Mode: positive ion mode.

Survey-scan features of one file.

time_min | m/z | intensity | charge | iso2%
14.71 | 182.969 | 3.9e1 | - | -
14.71 | 529.391 | 2.3e1 | - | -
14.71 | 554.562 | 1.9e1 | - | -
14.71 | 552.559 | 1.8e1 | - | -
14.71 | 543.197 | 9.3e0 | - | -
14.71 | 618.602 | 1.4e1 | - | -
14.71 | 482.471 | 1.4e1 | - | -
14.71 | 554.571 | 1.4e1 | - | -
14.71 | 604.600 | 1.2e1 | - | -
14.71 | 840.520 | 1.1e1 | - | -
14.72 | 270.101 | 2.1e1 | - | -
14.72 | 633.423 | 1.8e1 | - | -
14.73 | 140.999 | 5.2e1 | - | -
14.73 | 564.547 | 1.7e1 | - | -
14.73 | 636.656 | 1.7e1 | - | -
14.73 | 578.570 | 1.5e1 | - | -
14.74 | 538.542 | 1.8e1 | - | -
14.74 | 137.970 | 1.0e1 | - | -
14.75 | 580.584 | 1.6e1 | - | -
14.76 | 592.582 | 1.7e1 | - | -
14.76 | 158.967 | 1.7e1 | - | -
14.76 | 117.968 | 1.3e1 | - | -
14.76 | 577.546 | 1.2e1 | - | -
14.76 | 313.915 | 9.1e0 | - | -
14.78 | 505.260 | 2.6e1 | 1 | -
14.78 | 546.507 | 1.7e1 | - | -
14.78 | 492.461 | 1.7e1 | - | -
14.78 | 138.985 | 1.4e1 | - | -
14.78 | 662.678 | 1.4e1 | - | -
14.78 | 113.970 | 1.3e1 | - | -
14.78 | 574.556 | 1.1e1 | - | -
14.79 | 291.617 | 1.6e1 | - | -
14.79 | 650.657 | 1.5e1 | - | -
14.79 | 548.530 | 1.5e1 | - | -
14.79 | 630.589 | 1.2e1 | - | -
14.79 | 271.100 | 1.0e1 | - | -
14.80 | 552.549 | 2.2e1 | - | -
14.81 | 314.278 | 1.8e1 | - | -
14.81 | 731.439 | 1.6e1 | - | -
14.81 | 604.594 | 1.4e1 | - | -
14.81 | 576.541 | 1.3e1 | - | -
14.82 | 448.263 | 2.1e1 | - | -
14.82 | 540.552 | 2.0e1 | - | -
14.82 | 624.651 | 1.4e1 | - | -
14.82 | 582.590 | 1.0e1 | - | -
14.82 | 433.238 | 9.1e0 | - | -
14.82 | 504.460 | 1.3e1 | - | -
14.82 | 483.288 | 1.1e1 | - | -
14.83 | 100.014 | 2.6e1 | - | -
14.83 | 494.481 | 2.1e1 | - | -
14.83 | 286.910 | 1.7e1 | - | -
14.83 | 590.565 | 1.6e1 | - | -
14.83 | 594.603 | 1.5e1 | - | -
14.83 | 453.796 | 1.4e1 | - | -
14.83 | 571.485 | 1.3e1 | - | -
14.83 | 125.971 | 9.2e0 | - | -
14.84 | 182.968 | 3.7e1 | - | -
14.84 | 648.650 | 1.6e1 | - | -
14.84 | 478.441 | 1.4e1 | - | -
14.84 | 586.526 | 1.0e1 | - | -
14.84 | 928.255 | 9.1e0 | - | -
14.85 | 541.203 | 3.9e1 | 1 | -
14.85 | 566.578 | 2.3e1 | - | -
14.85 | 508.485 | 1.9e1 | - | -
14.85 | 449.271 | 1.6e1 | - | -
14.85 | 117.965 | 1.2e1 | - | -
14.85 | 484.488 | 9.7e0 | - | -
14.86 | 536.520 | 2.6e1 | - | -
14.86 | 302.982 | 1.6e1 | - | -
14.86 | 506.462 | 1.6e1 | - | -
14.86 | 498.500 | 1.3e1 | - | -
14.87 | 536.529 | 2.6e1 | - | -
14.87 | 560.521 | 1.4e1 | - | -
14.87 | 573.514 | 1.0e1 | - | -
14.87 | 245.886 | 3.8e1 | - | -
14.87 | 520.502 | 2.1e1 | - | -
14.87 | 314.288 | 2.0e1 | - | -
14.87 | 158.970 | 2.0e1 | - | -
14.87 | 638.641 | 1.7e1 | - | -
14.87 | 646.632 | 1.6e1 | - | -
14.87 | 594.587 | 1.4e1 | - | -
14.87 | 313.912 | 1.3e1 | - | -
14.87 | 668.603 | 1.1e1 | - | -
14.87 | 649.647 | 9.1e0 | - | -
14.88 | 282.283 | 5.0e1 | - | -
14.88 | 256.921 | 2.0e1 | - | -
14.88 | 101.511 | 1.8e1 | - | -
14.90 | 494.468 | 2.2e1 | 1 | -
14.91 | 182.965 | 3.9e1 | - | -
14.91 | 117.961 | 2.1e1 | - | -
14.92 | 548.519 | 2.8e1 | - | -
14.92 | 142.991 | 2.5e1 | - | -
14.92 | 496.490 | 2.1e1 | - | -
14.92 | 539.529 | 1.1e1 | - | -
14.92 | 183.970 | 1.0e1 | - | -
14.93 | 137.968 | 1.2e1 | - | -
14.93 | 470.481 | 1.1e1 | - | -
14.93 | 186.984 | 4.3e1 | - | -
14.93 | 467.273 | 2.4e1 | - | -
14.93 | 590.564 | 2.2e1 | - | -
14.93 | 610.633 | 1.6e1 | - | -
14.93 | 114.016 | 1.3e1 | - | -
14.93 | 561.528 | 1.0e1 | - | -
14.94 | 596.619 | 1.8e1 | - | -
14.94 | 523.512 | 1.7e1 | - | -
14.94 | 480.466 | 1.5e1 | - | -
14.94 | 449.273 | 1.4e1 | - | -
14.94 | 565.546 | 1.3e1 | - | -
14.94 | 516.456 | 1.1e1 | - | -
14.94 | 124.964 | 1.0e1 | - | -
14.95 | 624.646 | 1.4e1 | - | -
14.95 | 593.578 | 1.0e1 | - | -
14.96 | 539.199 | 4.0e1 | - | -
14.96 | 466.265 | 2.6e1 | - | -
14.96 | 468.451 | 1.5e1 | - | -
14.96 | 113.517 | 1.2e1 | - | -
14.96 | 357.274 | 1.1e1 | - | -
14.97 | 314.282 | 3.0e1 | - | -
14.97 | 453.798 | 2.4e1 | - | -
14.97 | 606.599 | 2.1e1 | 1 | -
14.97 | 648.658 | 2.0e1 | - | -
14.97 | 496.501 | 1.9e1 | - | -
14.97 | 646.627 | 1.8e1 | - | -
14.97 | 540.547 | 1.7e1 | - | -
14.97 | 570.604 | 1.0e1 | - | -
14.98 | 505.256 | 3.5e1 | - | -
14.98 | 526.537 | 1.9e1 | - | -
14.98 | 543.206 | 1.7e1 | - | -
14.98 | 182.200 | 1.5e1 | - | -
14.98 | 632.610 | 2.7e1 | - | -
14.98 | 241.891 | 2.5e1 | - | -
14.98 | 154.971 | 1.2e1 | - | -
14.99 | 494.467 | 2.3e1 | - | -
14.99 | 568.591 | 2.2e1 | - | -
14.99 | 576.546 | 2.1e1 | - | -
14.99 | 588.552 | 1.7e1 | - | -
14.99 | 544.490 | 1.4e1 | - | -
14.99 | 183.967 | 1.1e1 | - | -
14.99 | 385.294 | 1.0e1 | - | -
15.00 | 507.276 | 4.3e1 | - | -
15.00 | 636.642 | 2.6e1 | 1 | -
15.00 | 138.981 | 2.3e1 | - | -
15.00 | 581.578 | 1.4e1 | - | -
15.00 | 178.991 | 1.0e1 | - | -
15.01 | 550.542 | 3.0e1 | - | -
15.01 | 566.565 | 2.7e1 | - | -
15.01 | 337.171 | 2.3e1 | - | -
15.01 | 638.660 | 1.8e1 | - | -
15.01 | 574.520 | 1.7e1 | - | -
15.01 | 549.516 | 1.5e1 | - | -
15.01 | 553.543 | 1.1e1 | - | -
15.02 | 113.967 | 1.7e1 | - | -
15.02 | 547.503 | 1.3e1 | - | -
15.03 | 449.261 | 1.4e1 | - | -
15.03 | 525.535 | 1.3e1 | - | -
15.04 | 538.537 | 2.9e1 | - | -
15.04 | 241.888 | 2.8e1 | - | -
15.04 | 482.468 | 2.5e1 | - | -
15.04 | 660.654 | 1.8e1 | - | -
15.04 | 146.990 | 1.7e1 | - | -
15.04 | 628.574 | 1.5e1 | - | -
15.04 | 447.250 | 3.7e1 | - | -
15.04 | 524.520 | 3.1e1 | - | -
15.04 | 256.921 | 2.8e1 | - | -
15.04 | 536.517 | 2.7e1 | - | -
15.04 | 167.993 | 1.8e1 | - | -
15.04 | 571.493 | 1.8e1 | - | -
15.04 | 530.468 | 1.2e1 | - | -
15.05 | 496.486 | 2.7e1 | - | -
15.05 | 604.580 | 2.0e1 | - | -
15.05 | 314.274 | 1.8e1 | - | -
15.05 | 648.647 | 1.8e1 | - | -
15.05 | 688.686 | 1.6e1 | - | -
15.05 | 509.493 | 1.4e1 | - | -
15.05 | 668.646 | 1.0e1 | - | -
15.06 | 284.913 | 4.3e1 | - | -
15.06 | 467.274 | 2.1e1 | - | -
15.06 | 609.608 | 1.7e1 | - | -
15.06 | 544.474 | 1.5e1 | - | -
15.06 | 154.975 | 1.4e1 | - | -
15.06 | 542.206 | 1.3e1 | - | -
15.06 | 765.498 | 1.1e1 | - | -
15.07 | 602.582 | 1.6e1 | - | -
15.07 | 185.994 | 1.4e1 | - | -
15.07 | 633.618 | 1.4e1 | - | -
15.07 | 692.688 | 1.4e1 | - | -
15.07 | 554.438 | 1.3e1 | - | -
15.07 | 639.658 | 1.3e1 | - | -
15.07 | 101.969 | 1.3e1 | - | -
15.07 | 102.130 | 1.2e1 | - | -
15.08 | 526.534 | 2.6e1 | - | -
15.08 | 564.552 | 2.4e1 | - | -
15.08 | 478.441 | 1.7e1 | - | -
15.08 | 311.270 | 1.6e1 | - | -
15.08 | 137.970 | 1.6e1 | - | -
15.08 | 674.661 | 1.5e1 | - | -
15.08 | 508.276 | 1.3e1 | - | -
15.08 | 124.964 | 1.3e1 | - | -
15.08 | 113.518 | 1.2e1 | - | -
15.08 | 354.930 | 1.0e1 | - | -
15.09 | 506.481 | 2.5e1 | - | -
15.09 | 244.891 | 2.0e1 | - | -
15.09 | 660.654 | 1.8e1 | - | -
15.09 | 112.082 | 1.1e1 | - | -
15.09 | 245.884 | 5.1e1 | - | -
15.09 | 142.995 | 3.9e1 | - | -
15.09 | 594.608 | 3.0e1 | - | -
15.09 | 480.461 | 2.0e1 | - | -
15.09 | 670.642 | 1.9e1 | - | -
15.09 | 630.614 | 1.7e1 | - | -
15.09 | 183.967 | 1.6e1 | - | -
15.09 | 688.669 | 1.6e1 | - | -
15.09 | 525.529 | 1.5e1 | - | -
15.09 | 631.608 | 1.5e1 | - | -
15.09 | 672.645 | 1.2e1 | - | -
15.10 | 141.960 | 3.8e1 | - | -
15.10 | 576.550 | 2.3e1 | - | -
15.10 | 619.593 | 1.5e1 | - | -
15.10 | 565.547 | 1.4e1 | - | -
15.10 | 102.508 | 1.3e1 | - | -
15.10 | 497.499 | 1.2e1 | - | -
15.11 | 522.500 | 3.9e1 | - | -
15.11 | 465.273 | 3.5e1 | - | -
15.11 | 620.611 | 3.0e1 | - | -
15.11 | 582.598 | 2.4e1 | - | -
15.11 | 547.509 | 1.9e1 | - | -
15.11 | 244.887 | 1.8e1 | - | -
15.11 | 572.520 | 1.6e1 | - | -
15.11 | 678.711 | 1.3e1 | - | -
15.12 | 622.626 | 3.0e1 | - | -
15.12 | 523.495 | 2.3e1 | - | -
15.12 | 595.617 | 1.9e1 | - | -
15.12 | 927.249 | 1.4e1 | - | -
15.12 | 599.520 | 1.3e1 | - | -
15.12 | 111.909 | 9.4e0 | - | -
15.13 | 535.506 | 1.4e1 | - | -
15.13 | 558.496 | 1.2e1 | - | -
15.13 | 335.284 | 1.2e1 | - | -
15.13 | 111.282 | 1.1e1 | - | -
15.13 | 172.995 | 1.0e1 | - | -
15.14 | 145.959 | 5.1e1 | - | -
15.14 | 241.892 | 3.2e1 | - | -
15.14 | 138.984 | 3.1e1 | - | -
15.14 | 630.593 | 2.2e1 | - | -
15.14 | 286.913 | 2.0e1 | - | -
15.14 | 646.625 | 1.7e1 | - | -
15.14 | 443.325 | 1.1e1 | - | -
15.14 | 526.421 | 1.1e1 | - | -
15.15 | 566.562 | 3.3e1 | - | -
15.15 | 117.964 | 2.5e1 | - | -
15.15 | 539.208 | 2.3e1 | - | -
15.15 | 648.636 | 2.1e1 | - | -
15.15 | 109.522 | 1.0e1 | - | -
15.15 | 645.614 | 9.1e0 | - | -
15.15 | 522.509 | 3.8e1 | - | -
15.15 | 594.599 | 3.0e1 | 1 | -
15.15 | 302.977 | 2.0e1 | - | -
15.15 | 650.673 | 2.0e1 | - | -
15.15 | 113.522 | 1.8e1 | - | -
15.15 | 563.541 | 1.7e1 | - | -
15.16 | 618.594 | 2.7e1 | - | -
15.16 | 182.196 | 1.9e1 | - | -
15.16 | 637.662 | 1.3e1 | - | -
15.17 | 520.494 | 2.6e1 | - | -
15.17 | 484.493 | 2.2e1 | - | -
15.17 | 154.975 | 1.7e1 | - | -
15.17 | 561.533 | 1.6e1 | - | -
15.17 | 715.209 | 1.5e1 | - | -
15.17 | 112.967 | 1.2e1 | - | -
15.18 | 142.994 | 4.4e1 | - | -
15.18 | 453.792 | 3.5e1 | - | -
15.18 | 592.587 | 3.3e1 | - | -
15.18 | 596.615 | 2.7e1 | - | -
15.18 | 518.475 | 2.3e1 | - | -
15.18 | 647.626 | 1.6e1 | - | -
15.18 | 131.535 | 1.6e1 | - | -
15.18 | 586.538 | 1.5e1 | - | -
15.18 | 527.551 | 1.2e1 | - | -
15.19 | 568.591 | 3.0e1 | - | -
15.19 | 574.534 | 2.7e1 | - | -
15.19 | 632.618 | 2.5e1 | - | -
15.19 | 633.424 | 2.0e1 | - | -
15.19 | 525.515 | 1.6e1 | - | -
15.19 | 663.670 | 1.3e1 | - | -
15.20 | 541.209 | 4.4e1 | - | -
15.20 | 110.020 | 4.1e1 | - | -
15.20 | 535.515 | 1.9e1 | - | -
15.20 | 600.435 | 1.9e1 | - | -
15.20 | 553.555 | 1.8e1 | - | -
15.20 | 492.459 | 1.5e1 | - | -
15.20 | 618.426 | 1.5e1 | - | -
15.20 | 601.564 | 1.0e1 | - | -
15.20 | 284.918 | 4.3e1 | - | -
15.20 | 568.579 | 3.1e1 | - | -
15.20 | 623.633 | 2.4e1 | - | -
15.20 | 480.450 | 2.3e1 | - | -
15.20 | 628.584 | 2.0e1 | - | -
15.20 | 167.990 | 1.9e1 | - | -
15.20 | 124.968 | 1.7e1 | - | -
15.20 | 639.670 | 1.3e1 | - | -
15.20 | 454.426 | 1.3e1 | - | -
15.20 | 500.518 | 1.2e1 | - | -
15.21 | 114.019 | 3.3e1 | - | -
15.21 | 582.588 | 2.8e1 | - | -
15.21 | 621.617 | 2.2e1 | - | -
15.21 | 484.396 | 1.4e1 | - | -
15.21 | 530.479 | 1.1e1 | - | -
15.22 | 534.503 | 3.1e1 | - | -
15.22 | 567.566 | 2.3e1 | - | -
15.22 | 429.322 | 1.4e1 | - | -
15.22 | 101.969 | 1.1e1 | - | -
15.22 | 111.279 | 1.1e1 | - | -
15.23 | 619.606 | 2.3e1 | - | -
15.24 | 141.962 | 4.7e1 | - | -
15.24 | 552.548 | 3.8e1 | - | -
15.24 | 648.638 | 2.8e1 | - | -
15.24 | 633.617 | 1.9e1 | - | -
15.24 | 565.566 | 1.8e1 | - | -
15.25 | 165.996 | 5.1e1 | - | -
15.25 | 510.509 | 3.6e1 | - | -
15.25 | 244.891 | 1.9e1 | - | -
15.25 | 535.499 | 1.9e1 | - | -
15.25 | 101.966 | 1.8e1 | - | -
15.25 | 103.959 | 1.5e1 | - | -
15.25 | 559.506 | 1.1e1 | - | -
15.25 | 590.564 | 3.1e1 | - | -
15.25 | 610.630 | 2.9e1 | - | -
15.25 | 494.473 | 2.6e1 | - | -
15.25 | 676.654 | 1.8e1 | - | -
15.25 | 484.485 | 1.8e1 | - | -
15.25 | 401.297 | 1.7e1 | - | -
15.25 | 302.985 | 1.6e1 | - | -
15.25 | 544.497 | 1.5e1 | - | -
15.25 | 110.938 | 1.5e1 | - | -
15.25 | 689.672 | 1.0e1 | - | -
15.26 | 142.997 | 3.4e1 | - | -
15.26 | 548.515 | 2.9e1 | - | -
15.26 | 650.671 | 2.8e1 | - | -
15.26 | 589.242 | 2.6e1 | - | -
15.26 | 399.309 | 1.4e1 | - | -
15.26 | 673.644 | 1.2e1 | - | -
15.26 | 201.982 | 9.1e0 | - | -
15.27 | 512.520 | 2.7e1 | - | -
15.27 | 467.287 | 2.5e1 | - | -
15.27 | 314.279 | 2.2e1 | - | -
15.27 | 577.549 | 2.1e1 | - | -
15.27 | 518.467 | 1.7e1 | - | -
15.27 | 678.674 | 1.7e1 | - | -
15.27 | 702.566 | 1.1e1 | - | -
15.27 | 730.712 | 1.1e1 | - | -
15.28 | 101.011 | 4.1e1 | - | -
15.28 | 526.531 | 3.8e1 | 1 | -
15.28 | 622.628 | 3.8e1 | - | -
15.28 | 620.621 | 3.2e1 | - | -
15.28 | 510.497 | 3.2e1 | - | -
15.28 | 508.497 | 2.6e1 | - | -
15.28 | 588.560 | 2.5e1 | - | -
15.28 | 146.988 | 2.5e1 | - | -
15.28 | 498.508 | 2.0e1 | - | -
15.29 | 608.617 | 3.8e1 | - | -
15.29 | 618.598 | 2.8e1 | - | -
15.29 | 630.607 | 2.2e1 | - | -
15.29 | 541.556 | 1.6e1 | - | -
15.29 | 102.511 | 1.5e1 | - | -
15.29 | 539.199 | 1.3e1 | - | -
15.30 | 101.509 | 4.6e1 | - | -
15.30 | 648.652 | 2.9e1 | - | -
15.30 | 100.962 | 2.4e1 | - | -
15.30 | 125.975 | 1.8e1 | - | -
15.30 | 443.346 | 1.8e1 | - | -
15.30 | 485.286 | 1.5e1 | - | -
15.30 | 105.960 | 1.0e1 | - | -
15.31 | 245.885 | 4.6e1 | - | -
15.31 | 536.527 | 3.3e1 | - | -
15.31 | 537.526 | 2.6e1 | - | -
15.31 | 158.967 | 2.5e1 | - | -
15.31 | 156.997 | 2.1e1 | - | -
15.31 | 543.202 | 1.7e1 | - | -
15.31 | 611.631 | 1.7e1 | - | -
15.31 | 661.640 | 1.4e1 | - | -
15.31 | 530.474 | 1.0e1 | - | -
15.31 | 538.537 | 4.4e1 | - | -
15.31 | 620.614 | 3.8e1 | - | -
15.31 | 482.469 | 2.6e1 | - | -
15.31 | 600.550 | 2.1e1 | - | -
15.31 | 674.655 | 1.9e1 | - | -
15.31 | 633.606 | 1.8e1 | - | -
15.31 | 154.974 | 1.5e1 | - | -
15.32 | 223.994 | 5.2e1 | - | -
15.32 | 634.629 | 3.6e1 | - | -
15.32 | 453.785 | 3.3e1 | - | -
15.32 | 508.487 | 2.8e1 | - | -
15.32 | 563.530 | 2.1e1 | - | -
15.32 | 511.503 | 2.0e1 | - | -
15.32 | 244.889 | 1.8e1 | - | -
15.32 | 642.593 | 1.5e1 | - | -
15.32 | 131.533 | 1.0e1 | - | -
15.33 | 562.537 | 3.5e1 | - | -
15.33 | 146.984 | 2.8e1 | - | -
15.33 | 496.480 | 2.6e1 | - | -
